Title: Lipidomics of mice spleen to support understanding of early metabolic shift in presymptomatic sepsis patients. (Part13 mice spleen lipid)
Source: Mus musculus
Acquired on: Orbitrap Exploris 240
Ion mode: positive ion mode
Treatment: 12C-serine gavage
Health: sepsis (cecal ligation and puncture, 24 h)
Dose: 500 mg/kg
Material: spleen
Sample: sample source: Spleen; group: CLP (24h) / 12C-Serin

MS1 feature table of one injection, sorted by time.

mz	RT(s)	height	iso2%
1472.338	886	2.0e6	-
607.566	886	1.9e6	-
846.293	886	1.8e6	60
1424.445	886	6.4e5	-
670.634	886	6.2e5	-
625.577	886	6.2e5	-
1024.313	886	5.7e5	77
663.533	887	3.7e6	14
1272.128	887	3.2e6	40
1308.384	887	1.5e6	-
1040.245	887	1.1e6	-
684.651	887	8.8e5	-
341.305	887	8.2e5	-
1486.256	887	6.5e5	85
715.546	887	6.4e5	-
1427.446	887	4.8e5	-
1044.245	887	4.4e5	-
1465.229	888	1.6e6	19
1463.230	888	5.4e6	-
1213.291	889	4.4e5	-
1236.324	890	7.5e5	-
1249.353	890	9.8e5	-
1234.323	890	6.6e5	-
1248.356	890	6.2e5	-
1231.223	890	5.4e5	-
1368.183	891	4.7e6	-
1290.421	891	4.6e6	101
1304.431	891	3.4e6	109
1327.321	891	3.3e6	-
1424.246	891	2.8e6	-
1263.587	891	2.4e6	75
1250.235	891	2.1e6	78
1159.183	891	1.9e6	105
1264.196	891	1.8e6	-
203.086	891	1.7e6	-
1249.237	891	1.6e6	-
1186.306	891	1.4e6	61
1303.419	891	1.3e6	-
1284.326	891	1.2e6	71
1185.307	891	1.1e6	-
